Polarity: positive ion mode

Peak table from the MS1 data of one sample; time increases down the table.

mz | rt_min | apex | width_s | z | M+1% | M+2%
110.021 | 6.77 | 2.3e1 | 39 | - | - | -
172.000 | 6.77 | 1.5e1 | 8 | - | - | -
149.965 | 6.77 | 7.3e0 | 4 | - | - | -
111.983 | 6.77 | 2.8e1 | 6 | - | - | -
169.982 | 6.77 | 1.9e1 | 4 | - | - | -
100.515 | 6.78 | 1.4e1 | 6 | - | - | -
130.017 | 6.78 | 5.2e0 | 5 | - | - | -
100.015 | 6.79 | 8.9e0 | 4 | - | - | -
142.964 | 6.82 | 1.6e1 | 6 | - | - | -
112.019 | 6.82 | 3.6e1 | 40 | - | - | -
137.988 | 6.83 | 6.9e0 | 5 | - | - | -
110.521 | 6.83 | 4.9e0 | 3 | - | - | -
182.990 | 6.84 | 3.8e1 | 5 | - | - | -
111.987 | 6.85 | 3.1e1 | 11 | - | - | -
131.960 | 6.85 | 5.1e0 | 4 | - | - | -
115.969 | 6.86 | 2.0e1 | 7 | - | - | -
201.015 | 6.87 | 3.6e1 | 9 | - | - | -
111.520 | 6.87 | 1.1e1 | 4 | - | - | -
142.964 | 6.88 | 1.5e1 | 3 | - | - | -
110.023 | 6.88 | 2.7e1 | 3 | - | - | -
138.976 | 6.89 | 9.1e0 | 4 | - | - | -
182.986 | 6.90 | 3.6e1 | 5 | - | - | -
113.021 | 6.90 | 1.4e1 | 5 | - | - | -
158.001 | 6.93 | 1.1e1 | 6 | - | - | -
102.039 | 6.93 | 5.5e0 | 6 | - | - | -
126.965 | 6.93 | 7.1e0 | 7 | - | - | -
114.972 | 6.94 | 8.2e0 | 4 | - | - | -
147.967 | 6.94 | 8.1e0 | 6 | - | - | -
130.019 | 6.94 | 5.3e0 | 4 | - | - | -
186.962 | 6.97 | 4.0e1 | 5 | - | - | -
599.311 | 6.97 | 3.6e1 | 4 | - | - | -
115.969 | 6.97 | 1.7e1 | 4 | - | - | -
557.172 | 6.98 | 1.7e1 | 3 | - | - | -
156.970 | 6.98 | 6.9e0 | 2 | - | - | -
201.017 | 6.98 | 3.3e1 | 4 | - | - | -
491.136 | 6.98 | 7.9e0 | 4 | - | - | -
497.152 | 6.99 | 2.5e1 | 3 | - | - | -
557.165 | 6.99 | 1.8e1 | 4 | - | - | -
171.995 | 6.99 | 1.4e1 | 8 | - | - | -
158.008 | 7.00 | 1.1e1 | 4 | - | - | -
182.989 | 7.01 | 3.7e1 | 6 | - | - | -
156.003 | 7.02 | 7.1e0 | 5 | - | - | -
142.964 | 7.03 | 1.0e1 | 5 | - | - | -
110.522 | 7.03 | 7.1e0 | 5 | - | - | -
243.891 | 7.03 | 6.1e0 | 4 | - | - | -
111.985 | 7.04 | 2.4e1 | 10 | - | - | -
112.523 | 7.04 | 7.1e0 | 3 | - | - | -
185.990 | 7.04 | 2.2e1 | 8 | - | - | -
330.078 | 7.04 | 1.2e1 | 4 | - | - | -
242.897 | 7.04 | 7.1e0 | 5 | - | - | -
241.895 | 7.06 | 1.3e1 | 6 | - | - | -
114.976 | 7.06 | 1.0e1 | 5 | - | - | -
149.957 | 7.06 | 9.6e0 | 5 | - | - | -
100.016 | 7.06 | 5.1e0 | 4 | - | - | -
100.512 | 7.07 | 1.7e1 | 19 | - | - | -
138.978 | 7.07 | 6.1e0 | 6 | - | - | -
186.960 | 7.10 | 2.8e1 | 2 | - | - | -
184.993 | 7.10 | 1.4e1 | 7 | - | - | -
165.991 | 7.10 | 8.1e0 | 4 | - | - | -
182.987 | 7.11 | 3.7e1 | 4 | - | - | -
144.987 | 7.11 | 5.8e0 | 3 | - | - | -
385.155 | 7.12 | 3.6e1 | 6 | - | - | -
360.284 | 7.12 | 3.2e1 | 3 | - | - | -
177.127 | 7.12 | 1.9e1 | 3 | - | - | -
362.150 | 7.12 | 1.3e1 | 3 | - | - | -
107.089 | 7.12 | 1.0e1 | 5 | - | - | -
159.120 | 7.13 | 2.0e1 | 4 | - | - | -
387.149 | 7.13 | 1.6e1 | 6 | - | - | -
149.136 | 7.14 | 3.2e1 | 5 | - | - | -
267.077 | 7.14 | 2.0e1 | 7 | - | - | -
143.963 | 7.14 | 1.4e1 | 4 | - | - | -
167.153 | 7.14 | 6.1e0 | 4 | - | - | -
715.368 | 7.15 | 9.1e0 | 5 | - | - | -
102.028 | 7.15 | 5.1e0 | 6 | - | - | -
113.016 | 7.16 | 8.1e0 | 5 | - | - | -
201.014 | 7.19 | 4.4e1 | 12 | - | - | -
159.125 | 7.20 | 1.2e1 | 6 | - | - | -
156.974 | 7.20 | 1.0e1 | 6 | - | - | -
111.522 | 7.20 | 1.3e1 | 7 | - | - | -
303.896 | 7.21 | 1.2e1 | 3 | - | - | -
114.974 | 7.21 | 7.1e0 | 3 | - | - | -
117.937 | 7.21 | 6.1e0 | 5 | - | - | -
143.967 | 7.22 | 1.3e1 | 4 | - | - | -
100.011 | 7.22 | 6.1e0 | 5 | - | - | -
142.962 | 7.24 | 1.3e1 | 4 | - | - | -
171.998 | 7.25 | 9.1e0 | 3 | - | - | -
182.991 | 7.26 | 3.7e1 | 4 | - | - | -
115.969 | 7.28 | 1.8e1 | 3 | - | - | -
303.887 | 7.28 | 1.5e1 | 5 | - | - | -
114.973 | 7.28 | 9.1e0 | 4 | - | - | -
112.019 | 7.30 | 3.8e1 | 13 | - | - | -
185.989 | 7.30 | 1.6e1 | 3 | - | - | -
186.959 | 7.31 | 4.2e1 | 7 | - | - | -
111.984 | 7.31 | 2.2e1 | 10 | - | - | -
153.015 | 7.31 | 6.4e0 | 8 | - | - | -
169.980 | 7.33 | 2.4e1 | 7 | - | - | -
155.002 | 7.35 | 4.5e1 | 6 | - | - | -
201.013 | 7.35 | 4.1e1 | 22 | - | - | -
149.957 | 7.35 | 9.1e0 | 4 | - | - | -
112.513 | 7.35 | 8.1e0 | 2 | - | - | -
102.024 | 7.35 | 5.1e0 | 8 | - | - | -
182.985 | 7.36 | 4.1e1 | 11 | - | - | -
158.013 | 7.36 | 1.1e1 | 4 | - | - | -
185.986 | 7.37 | 2.2e1 | 4 | - | - | -
182.989 | 7.37 | 4.5e1 | 4 | - | - | -
111.520 | 7.38 | 1.2e1 | 5 | - | - | -
141.003 | 7.38 | 9.1e0 | 6 | - | - | -
100.013 | 7.38 | 5.1e0 | 6 | - | - | -
183.998 | 7.39 | 6.1e0 | 5 | - | - | -
117.962 | 7.40 | 1.1e1 | 12 | - | - | -
127.969 | 7.40 | 7.1e0 | 8 | - | - | -
186.963 | 7.41 | 3.8e1 | 8 | - | - | -
100.509 | 7.41 | 1.9e1 | 7 | - | - | -
223.996 | 7.41 | 6.9e0 | 3 | - | - | -
396.222 | 7.41 | 6.1e0 | 6 | - | - | -
154.999 | 7.42 | 4.3e1 | 5 | - | - | -
112.518 | 7.42 | 9.1e0 | 3 | - | - | -
158.010 | 7.42 | 1.1e1 | 4 | - | - | -
156.972 | 7.43 | 1.5e1 | 4 | - | - | -
111.988 | 7.44 | 2.1e1 | 8 | - | - | -
113.023 | 7.44 | 5.5e0 | 4 | - | - | -
143.966 | 7.45 | 1.6e1 | 13 | - | - | -
124.959 | 7.45 | 5.1e0 | 5 | - | - | -
102.094 | 7.47 | 3.3e1 | 70 | - | - | -
159.968 | 7.48 | 1.3e1 | 13 | - | - | -
155.005 | 7.48 | 4.5e1 | 11 | - | - | -
165.133 | 7.48 | 4.2e1 | 6 | - | - | -
147.119 | 7.48 | 3.4e1 | 5 | - | - | -
153.013 | 7.48 | 5.1e0 | 5 | - | - | -
112.019 | 7.49 | 4.3e1 | 16 | - | - | -
238.065 | 7.49 | 1.9e1 | 7 | - | - | -
155.993 | 7.49 | 1.5e1 | 5 | - | - | -
111.981 | 7.50 | 2.7e1 | 2 | - | - | -
211.135 | 7.50 | 9.6e0 | 4 | - | - | -
100.011 | 7.50 | 5.1e0 | 5 | - | - | -
242.902 | 7.53 | 5.1e0 | 4 | - | - | -
331.083 | 7.53 | 5.1e0 | 5 | - | - | -
149.134 | 7.53 | 4.3e1 | 8 | - | - | -
195.595 | 7.53 | 6.2e0 | 3 | - | - | -
716.400 | 7.54 | 3.5e1 | 4 | - | - | -
196.144 | 7.54 | 2.8e1 | 5 | - | - | -
105.073 | 7.54 | 6.1e0 | 3 | - | - | -
296.241 | 7.55 | 4.5e1 | 4 | - | - | -
159.121 | 7.56 | 2.8e1 | 5 | - | - | -
241.896 | 7.57 | 1.5e1 | 4 | - | - | -
211.127 | 7.57 | 8.1e0 | 5 | - | - | -
185.987 | 7.58 | 1.7e1 | 6 | - | - | -
111.526 | 7.58 | 8.0e0 | 5 | - | - | -
100.013 | 7.59 | 7.1e0 | 3 | - | - | -
612.312 | 7.60 | 1.6e1 | 4 | - | - | -
111.985 | 7.61 | 1.7e1 | 4 | - | - | -
213.157 | 7.62 | 1.9e1 | 5 | - | - | -
717.407 | 7.62 | 1.5e1 | 6 | - | - | -
601.321 | 7.64 | 3.0e1 | 3 | - | - | -
100.510 | 7.64 | 1.5e1 | 16 | - | - | -
386.181 | 7.64 | 8.1e0 | 4 | - | - | -
268.084 | 7.64 | 3.5e1 | 4 | - | - | -
389.167 | 7.64 | 1.3e1 | 5 | - | - | -
123.084 | 7.64 | 8.1e0 | 5 | - | - | -
162.144 | 7.65 | 4.3e1 | 5 | - | - | -
600.333 | 7.65 | 2.8e1 | 3 | - | - | -
273.086 | 7.65 | 2.6e1 | 9 | - | - | -
137.136 | 7.65 | 2.6e1 | 5 | - | - | -
480.237 | 7.65 | 2.5e1 | 4 | - | - | -
272.088 | 7.65 | 1.3e1 | 5 | - | - | -
141.099 | 7.65 | 7.1e0 | 5 | - | - | -
307.092 | 7.66 | 2.4e1 | 3 | - | - | -
167.145 | 7.66 | 1.5e1 | 4 | - | - | -
112.517 | 7.66 | 8.1e0 | 4 | - | - | -
107.084 | 7.67 | 1.2e1 | 5 | - | - | -
143.966 | 7.68 | 1.2e1 | 4 | - | - | -
119.087 | 7.69 | 2.3e1 | 7 | - | - | -
112.517 | 7.69 | 8.1e0 | 4 | - | - | -
185.992 | 7.70 | 1.5e1 | 4 | - | - | -
113.019 | 7.70 | 7.1e0 | 20 | - | - | -
112.524 | 7.72 | 1.3e1 | 3 | - | - | -
142.965 | 7.72 | 1.3e1 | 4 | - | - | -
790.088 | 7.72 | 7.1e0 | 3 | - | - | -
182.983 | 7.73 | 2.9e1 | 3 | - | - | -
171.993 | 7.73 | 1.3e1 | 8 | - | - | -
165.990 | 7.74 | 8.7e0 | 5 | - | - | -
112.518 | 7.74 | 5.1e0 | 4 | - | - | -
101.013 | 7.74 | 5.1e0 | 4 | - | - | -
133.108 | 7.75 | 1.3e1 | 4 | - | - | -
105.072 | 7.75 | 9.1e0 | 4 | - | - | -
139.963 | 7.75 | 1.3e1 | 3 | - | - | -
111.523 | 7.77 | 1.4e1 | 4 | - | - | -
107.074 | 7.77 | 7.6e0 | 3 | - | - | -
115.079 | 7.77 | 5.1e0 | 3 | - | - | -
143.961 | 7.78 | 1.4e1 | 8 | - | - | -
268.074 | 7.78 | 1.3e1 | 3 | - | - | -
169.981 | 7.79 | 1.8e1 | 13 | - | - | -
139.021 | 7.79 | 6.9e0 | 8 | - | - | -
111.984 | 7.81 | 2.7e1 | 11 | - | - | -
112.964 | 7.81 | 1.3e1 | 9 | - | - | -
114.974 | 7.81 | 9.3e0 | 7 | - | - | -
115.968 | 7.82 | 1.7e1 | 10 | - | - | -
157.000 | 7.83 | 8.2e0 | 4 | - | - | -
182.989 | 7.85 | 3.4e1 | 6 | - | - | -
371.320 | 7.85 | 5.1e0 | 3 | - | - | -
182.984 | 7.86 | 4.4e1 | 4 | - | - | -
142.966 | 7.86 | 1.6e1 | 4 | - | - | -
258.894 | 7.86 | 1.0e1 | 5 | - | - | -
156.973 | 7.86 | 9.1e0 | 8 | - | - | -
102.031 | 7.86 | 5.4e0 | 7 | - | - | -
680.277 | 7.87 | 1.4e1 | 5 | - | - | -
505.293 | 7.87 | 1.2e1 | 5 | - | - | -
112.960 | 7.87 | 1.1e1 | 5 | - | - | -
609.293 | 7.87 | 6.1e0 | 4 | - | - | -
257.221 | 7.88 | 2.4e1 | 5 | - | - | -
185.985 | 7.89 | 1.8e1 | 3 | - | - | -
110.520 | 7.89 | 6.0e0 | 4 | - | - | -
531.306 | 7.91 | 3.2e1 | 7 | - | - | -
299.244 | 7.91 | 1.6e1 | 5 | - | - | -
143.971 | 7.91 | 1.5e1 | 3 | - | - | -
145.929 | 7.92 | 8.1e0 | 5 | - | - | -
114.969 | 7.92 | 1.4e1 | 3 | - | - | -
112.519 | 7.92 | 8.1e0 | 5 | - | - | -
102.094 | 7.93 | 2.8e1 | 13 | - | - | -
171.994 | 7.93 | 1.3e1 | 14 | - | - | -
258.893 | 7.93 | 9.1e0 | 5 | - | - | -
139.990 | 7.94 | 2.3e1 | 2 | - | - | -
100.011 | 7.94 | 9.8e0 | 5 | - | - | -
125.971 | 7.96 | 5.1e0 | 5 | - | - | -
155.001 | 7.97 | 4.4e1 | 5 | - | - | -
115.967 | 7.97 | 1.9e1 | 6 | - | - | -
112.959 | 7.97 | 1.3e1 | 2 | - | - | -
127.974 | 7.97 | 5.1e0 | 4 | - | - | -
182.985 | 7.97 | 3.5e1 | 5 | - | - | -
113.015 | 7.97 | 9.1e0 | 4 | - | - | -
242.902 | 7.97 | 6.1e0 | 5 | - | - | -
201.016 | 7.98 | 3.7e1 | 9 | - | - | -
159.974 | 7.98 | 1.3e1 | 4 | - | - | -
141.000 | 7.98 | 1.3e1 | 2 | - | - | -
565.310 | 7.98 | 7.5e0 | 5 | - | - | -
184.000 | 7.98 | 6.1e0 | 7 | - | - | -
199.992 | 7.98 | 5.1e0 | 4 | - | - | -
142.999 | 7.98 | 5.1e0 | 4 | - | - | -
201.012 | 7.99 | 3.7e1 | 4 | - | - | -
638.247 | 7.99 | 3.5e1 | 4 | - | - | -
241.885 | 7.99 | 1.6e1 | 4 | - | - | -
642.238 | 7.99 | 5.1e0 | 3 | - | - | -
186.964 | 8.00 | 4.4e1 | 24 | - | - | -
143.965 | 8.00 | 1.7e1 | 6 | - | - | -
257.226 | 8.00 | 1.2e1 | 4 | - | - | -
303.897 | 8.00 | 9.1e0 | 3 | - | - | -
155.003 | 8.01 | 3.9e1 | 3 | 1 | 16 | -
551.331 | 8.01 | 1.0e1 | 5 | - | - | -
130.969 | 8.02 | 4.5e1 | 5 | - | - | -
283.250 | 8.03 | 1.5e1 | 5 | - | - | -
112.520 | 8.03 | 1.0e1 | 6 | - | - | -
641.276 | 8.03 | 8.1e0 | 3 | - | - | -
639.252 | 8.03 | 2.5e1 | 5 | - | - | -
684.272 | 8.03 | 5.1e0 | 4 | - | - | -
185.988 | 8.04 | 1.6e1 | 11 | - | - | -
102.093 | 8.06 | 2.6e1 | 5 | - | - | -
531.295 | 8.06 | 1.4e1 | 2 | - | - | -
608.305 | 8.06 | 5.1e0 | 4 | - | - | -
111.525 | 8.07 | 1.8e1 | 13 | - | - | -
114.972 | 8.08 | 1.2e1 | 7 | - | - | -
155.005 | 8.10 | 4.2e1 | 3 | - | - | -
158.007 | 8.10 | 1.0e1 | 10 | - | - | -
111.522 | 8.11 | 1.6e1 | 9 | - | - | -
117.963 | 8.11 | 1.4e1 | 4 | - | - | -
182.196 | 8.11 | 5.1e0 | 6 | - | - | -
156.013 | 8.11 | 5.1e0 | 6 | - | - | -
185.991 | 8.12 | 2.0e1 | 5 | - | - | -
182.989 | 8.13 | 4.3e1 | 8 | - | - | -
201.012 | 8.14 | 3.9e1 | 8 | - | - | -
110.520 | 8.14 | 5.1e0 | 3 | - | - | -
113.017 | 8.14 | 1.0e1 | 6 | - | - | -
102.013 | 8.16 | 7.7e0 | 4 | - | - | -
102.512 | 8.17 | 5.1e0 | 3 | - | - | -
121.124 | 8.19 | 5.1e0 | 3 | - | - | -
186.963 | 8.19 | 4.7e1 | 12 | - | - | -
102.092 | 8.20 | 2.1e1 | 6 | - | - | -
100.017 | 8.23 | 7.1e0 | 4 | - | - | -
111.989 | 8.24 | 2.2e1 | 5 | - | - | -
241.891 | 8.25 | 2.3e1 | 12 | - | - | -
182.989 | 8.26 | 3.7e1 | 2 | - | - | -
158.010 | 8.26 | 1.2e1 | 3 | - | - | -
111.985 | 8.27 | 2.4e1 | 5 | - | - | -
185.991 | 8.27 | 1.9e1 | 4 | - | - | -
155.005 | 8.28 | 4.2e1 | 6 | - | - | -
159.971 | 8.28 | 1.2e1 | 6 | - | - | -
102.032 | 8.28 | 7.1e0 | 4 | - | - | -
127.970 | 8.28 | 5.1e0 | 2 | - | - | -
182.984 | 8.30 | 3.8e1 | 4 | - | - | -
229.201 | 8.30 | 5.1e0 | 6 | - | - | -
115.968 | 8.30 | 2.6e1 | 16 | - | - | -
139.994 | 8.30 | 2.0e1 | 4 | - | - | -
228.204 | 8.31 | 2.0e1 | 6 | - | - | -
184.987 | 8.31 | 1.6e1 | 9 | - | - | -
145.957 | 8.31 | 1.0e1 | 5 | - | - | -
114.078 | 8.31 | 5.1e0 | 5 | - | - | -
256.911 | 8.32 | 5.1e0 | 4 | - | - | -
185.986 | 8.34 | 1.7e1 | 3 | - | - | -
171.996 | 8.34 | 1.4e1 | 3 | - | - | -
127.972 | 8.34 | 5.1e0 | 5 | - | - | -
110.021 | 8.36 | 3.4e1 | 60 | - | - | -
154.997 | 8.37 | 3.5e1 | 4 | - | - | -
159.965 | 8.37 | 1.0e1 | 4 | - | - | -
130.008 | 8.37 | 8.1e0 | 3 | - | - | -
114.970 | 8.38 | 1.1e1 | 4 | - | - | -
169.978 | 8.39 | 1.7e1 | 5 | - | - | -
111.986 | 8.40 | 2.4e1 | 6 | - | - | -
100.511 | 8.41 | 2.2e1 | 14 | - | - | -
143.961 | 8.41 | 1.9e1 | 4 | - | - | -
113.021 | 8.41 | 8.9e0 | 7 | - | - | -
186.962 | 8.41 | 4.1e1 | 15 | - | - | -
112.517 | 8.41 | 1.1e1 | 3 | - | - | -
182.991 | 8.43 | 4.1e1 | 11 | - | - | -
117.964 | 8.43 | 1.4e1 | 6 | - | - | -
293.217 | 8.44 | 5.1e0 | 6 | - | - | -
158.010 | 8.45 | 1.2e1 | 4 | - | - | -
145.971 | 8.45 | 8.1e0 | 4 | - | - | -
102.092 | 8.46 | 2.5e1 | 3 | - | - | -
112.521 | 8.46 | 6.1e0 | 3 | - | - | -
145.942 | 8.46 | 1.4e1 | 6 | - | - | -
185.986 | 8.48 | 2.2e1 | 9 | - | - | -
142.964 | 8.48 | 1.3e1 | 6 | - | - | -
100.014 | 8.49 | 7.1e0 | 6 | - | - | -
112.525 | 8.49 | 7.1e0 | 4 | - | - | -
155.001 | 8.50 | 3.5e1 | 3 | - | - | -
114.019 | 8.50 | 5.1e0 | 3 | - | - | -
186.959 | 8.51 | 3.8e1 | 6 | - | - | -
182.986 | 8.52 | 3.9e1 | 5 | - | - | -
111.522 | 8.52 | 1.4e1 | 10 | - | - | -
113.016 | 8.52 | 1.2e1 | 5 | - | - | -
223.990 | 8.52 | 5.1e0 | 4 | - | - | -
155.014 | 8.54 | 2.2e1 | 3 | - | - | -
111.985 | 8.54 | 2.1e1 | 5 | - | - | -
242.890 | 8.54 | 7.7e0 | 5 | - | - | -
184.984 | 8.55 | 1.7e1 | 3 | - | - | -
275.894 | 8.55 | 7.1e0 | 8 | - | - | -
201.012 | 8.56 | 3.7e1 | 8 | - | - | -
183.988 | 8.56 | 5.1e0 | 5 | - | - | -
182.990 | 8.57 | 4.6e1 | 8 | - | - | -
130.973 | 8.57 | 4.3e1 | 5 | - | - | -
159.970 | 8.57 | 1.3e1 | 6 | - | - | -
115.965 | 8.57 | 2.1e1 | 15 | - | - | -
110.525 | 8.57 | 7.1e0 | 4 | - | - | -
143.961 | 8.58 | 1.5e1 | 5 | - | - | -
112.522 | 8.58 | 1.0e1 | 4 | - | - | -
144.987 | 8.58 | 5.5e0 | 6 | - | - | -
130.970 | 8.60 | 4.3e1 | 6 | - | - | -
154.998 | 8.60 | 4.2e1 | 2 | - | - | -
236.951 | 8.60 | 7.1e0 | 4 | - | - | -
185.990 | 8.61 | 1.7e1 | 7 | - | - | -
243.886 | 8.61 | 7.1e0 | 5 | - | - | -
111.986 | 8.62 | 2.6e1 | 4 | - | - | -
114.972 | 8.62 | 7.3e0 | 7 | - | - | -
165.986 | 8.63 | 1.1e1 | 3 | - | - | -
102.093 | 8.64 | 2.4e1 | 4 | - | - | -
102.032 | 8.65 | 8.1e0 | 6 | - | - | -
241.889 | 8.66 | 2.4e1 | 6 | - | - | -
159.971 | 8.66 | 1.7e1 | 6 | - | - | -
208.951 | 8.66 | 5.1e0 | 4 | - | - | -
169.986 | 8.67 | 2.1e1 | 7 | - | - | -
186.964 | 8.68 | 3.7e1 | 4 | - | - | -
201.015 | 8.68 | 3.4e1 | 2 | - | - | -
184.990 | 8.68 | 1.4e1 | 8 | - | - | -
113.017 | 8.68 | 1.0e1 | 7 | - | - | -
100.016 | 8.68 | 8.1e0 | 5 | - | - | -
185.993 | 8.68 | 1.2e1 | 4 | - | - | -
112.519 | 8.68 | 1.1e1 | 7 | - | - | -
201.011 | 8.71 | 3.6e1 | 4 | - | - | -
115.967 | 8.71 | 2.0e1 | 9 | - | - | -
102.509 | 8.71 | 5.1e0 | 7 | - | - | -
156.968 | 8.72 | 8.1e0 | 4 | - | - | -
142.965 | 8.74 | 1.4e1 | 8 | - | - | -
101.511 | 8.74 | 6.8e0 | 4 | - | - | -
137.967 | 8.74 | 6.1e0 | 4 | - | - | -
102.096 | 8.74 | 2.8e1 | 9 | - | - | -
184.995 | 8.74 | 2.0e1 | 3 | - | - | -
171.998 | 8.74 | 9.1e0 | 3 | - | - | -
112.960 | 8.76 | 1.4e1 | 13 | - | - | -
143.966 | 8.76 | 1.1e1 | 3 | - | - | -
182.985 | 8.78 | 4.5e1 | 3 | - | - | -
100.509 | 8.78 | 2.4e1 | 9 | - | - | -
186.962 | 8.79 | 3.5e1 | 8 | - | - | -
156.971 | 8.79 | 1.5e1 | 5 | - | - | -
110.521 | 8.79 | 7.9e0 | 4 | - | - | -
129.954 | 8.80 | 7.6e0 | 3 | - | - | -
126.966 | 8.80 | 7.3e0 | 6 | - | - | -
149.952 | 8.80 | 6.1e0 | 5 | - | - | -
147.976 | 8.81 | 6.7e0 | 4 | - | - | -
145.957 | 8.84 | 1.1e1 | 4 | - | - | -
113.017 | 8.85 | 1.2e1 | 5 | - | - | -
111.523 | 8.85 | 2.0e1 | 14 | - | - | -
185.983 | 8.85 | 1.4e1 | 11 | - | - | -
144.987 | 8.86 | 7.1e0 | 3 | - | - | -
115.970 | 8.87 | 2.3e1 | 7 | - | - | -
110.522 | 8.88 | 5.9e0 | 6 | - | - | -
241.893 | 8.89 | 1.7e1 | 4 | - | - | -
149.955 | 8.89 | 7.1e0 | 4 | - | - | -
143.959 | 8.90 | 1.4e1 | 3 | - | - | -
184.995 | 8.91 | 2.0e1 | 8 | - | - | -
154.998 | 8.92 | 4.2e1 | 12 | - | - | -
110.020 | 8.92 | 3.2e1 | 13 | - | - | -
